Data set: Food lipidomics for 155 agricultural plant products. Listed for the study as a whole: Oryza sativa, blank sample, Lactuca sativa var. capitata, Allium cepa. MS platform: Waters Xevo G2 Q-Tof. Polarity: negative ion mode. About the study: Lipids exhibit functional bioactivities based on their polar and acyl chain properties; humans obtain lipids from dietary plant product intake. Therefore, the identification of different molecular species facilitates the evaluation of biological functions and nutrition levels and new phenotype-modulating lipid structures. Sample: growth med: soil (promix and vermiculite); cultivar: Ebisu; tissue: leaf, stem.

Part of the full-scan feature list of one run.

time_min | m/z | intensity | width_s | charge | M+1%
6.14 | 1006.763 | 5.9e2 | 4 | - | -
6.14 | 1071.738 | 2.2e2 | 8 | - | -
6.15 | 851.631 | 7.2e2 | 7 | - | -
6.15 | 876.666 | 3.1e2 | 4 | - | -
6.15 | 884.672 | 2.9e2 | 10 | - | -
6.15 | 874.684 | 2.4e2 | 4 | - | -
6.16 | 714.620 | 5.9e2 | 6 | 1 | 65
6.16 | 180.843 | 5.0e2 | 7 | - | -
6.18 | 748.618 | 2.0e2 | 6 | - | -
6.20 | 761.584 | 5.8e2 | 3 | 1 | 52
6.20 | 1030.759 | 4.6e2 | 4 | - | -
6.20 | 691.444 | 4.4e2 | 9 | - | -
6.20 | 960.736 | 2.9e2 | 3 | - | -
6.20 | 877.649 | 2.9e2 | 4 | - | -
6.20 | 678.639 | 2.6e2 | 5 | - | -
6.21 | 882.599 | 2.8e2 | 8 | - | -
6.21 | 142.883 | 2.5e2 | 8 | - | -
6.21 | 894.653 | 4.4e2 | 5 | - | -
6.21 | 535.506 | 3.4e2 | 7 | - | -
6.22 | 911.626 | 5.0e2 | 6 | - | -
6.22 | 870.625 | 4.2e2 | 4 | - | -
6.22 | 959.724 | 3.9e2 | 5 | - | -
6.22 | 137.009 | 2.2e2 | 10 | - | -
6.23 | 136.047 | 3.3e2 | 3 | - | -
6.23 | 825.624 | 3.0e2 | 5 | - | -
6.24 | 950.615 | 8.0e2 | 4 | 1 | 47
6.24 | 322.709 | 2.3e2 | 4 | - | -
6.25 | 158.977 | 6.0e2 | 11 | - | -
6.25 | 920.627 | 5.4e2 | 5 | 1 | 53
6.26 | 911.679 | 4.7e2 | 9 | - | -
6.28 | 195.808 | 5.4e2 | 2 | - | -
6.28 | 898.650 | 5.4e2 | 5 | - | -
6.28 | 840.571 | 5.1e2 | 7 | - | -
6.28 | 1441.896 | 4.7e2 | 5 | - | -
6.28 | 855.662 | 3.9e2 | 2 | - | -
6.28 | 201.956 | 2.2e2 | 4 | - | -
6.28 | 134.038 | 2.0e2 | 4 | - | -
6.30 | 882.621 | 6.7e2 | 4 | - | -
6.30 | 842.652 | 5.7e2 | 4 | - | -
6.30 | 691.437 | 5.4e2 | 5 | - | -
6.30 | 1048.737 | 5.1e2 | 5 | - | -
6.30 | 897.643 | 5.1e2 | 5 | - | -
6.30 | 1003.757 | 3.2e2 | 4 | - | -
6.30 | 142.886 | 2.7e2 | 3 | - | -
6.30 | 320.719 | 2.2e2 | 5 | - | -
6.31 | 1048.722 | 4.3e2 | 4 | - | -
6.31 | 672.458 | 3.0e2 | 4 | - | -
6.31 | 694.456 | 2.2e2 | 3 | - | -
6.31 | 125.035 | 2.1e2 | 7 | - | -
6.31 | 926.616 | 2.0e2 | 4 | - | -
6.31 | 197.809 | 7.2e2 | 8 | - | -
6.31 | 897.654 | 6.6e2 | 5 | - | -
6.31 | 826.637 | 3.4e2 | 4 | - | -
6.31 | 1075.747 | 2.9e2 | 4 | - | -
6.32 | 829.656 | 8.0e2 | 5 | - | -
6.32 | 169.873 | 5.2e2 | 1 | - | -
6.32 | 1110.737 | 3.3e2 | 2 | - | -
6.32 | 968.739 | 2.6e2 | 3 | 1 | 82
6.33 | 870.546 | 6.7e2 | 2 | - | -
6.33 | 697.495 | 5.0e2 | 2 | - | -
6.33 | 695.468 | 4.9e2 | 2 | 1 | 70
6.33 | 1060.763 | 3.9e2 | 2 | - | -
6.33 | 586.511 | 3.9e2 | 2 | - | -
6.33 | 485.283 | 2.5e2 | 5 | - | -
6.33 | 756.674 | 8.0e2 | 2 | 1 | 69
6.33 | 1049.731 | 5.5e2 | 4 | - | -
6.33 | 1055.776 | 4.0e2 | 8 | 1 | 90
6.34 | 693.452 | 4.8e2 | 4 | - | -
6.34 | 808.630 | 3.6e2 | 3 | - | -
6.34 | 586.498 | 3.0e2 | 2 | - | -
6.34 | 774.670 | 2.5e2 | 2 | - | -
6.34 | 746.642 | 7.2e2 | 4 | 1 | 62
6.34 | 691.430 | 4.7e2 | 1 | - | -
6.34 | 142.881 | 4.0e2 | 2 | - | -
6.34 | 898.638 | 3.4e2 | 2 | - | -
6.34 | 767.425 | 3.2e2 | 2 | - | -
6.34 | 882.649 | 2.5e2 | 2 | - | -
6.34 | 106.042 | 2.2e2 | 3 | - | -
6.35 | 1075.740 | 6.3e2 | 1 | - | -
6.35 | 1074.741 | 5.7e2 | 4 | - | -
6.35 | 123.057 | 3.6e2 | 2 | - | -
6.35 | 841.647 | 3.5e2 | 2 | - | -
6.35 | 716.639 | 3.4e2 | 4 | - | -
6.35 | 743.657 | 3.3e2 | 4 | - | -
6.35 | 824.621 | 2.5e2 | 4 | - | -
6.36 | 773.658 | 5.1e2 | 3 | - | -
6.36 | 559.485 | 5.0e2 | 3 | - | -
6.36 | 938.552 | 4.1e2 | 2 | - | -
6.36 | 951.508 | 3.9e2 | 3 | - | -
6.36 | 174.958 | 3.2e2 | 2 | - | -
6.36 | 199.806 | 4.8e2 | 2 | - | -
6.36 | 741.651 | 4.0e2 | 1 | - | -
6.36 | 699.487 | 3.3e2 | 3 | - | -
6.36 | 951.523 | 2.9e2 | 3 | - | -
6.36 | 695.637 | 2.5e2 | 3 | - | -
6.36 | 1558.067 | 2.8e2 | 3 | - | -
6.37 | 938.518 | 4.5e2 | 3 | - | -
6.37 | 136.054 | 3.6e2 | 3 | - | -
6.37 | 694.647 | 3.3e2 | 4 | - | -
6.37 | 762.596 | 3.2e2 | 2 | - | -
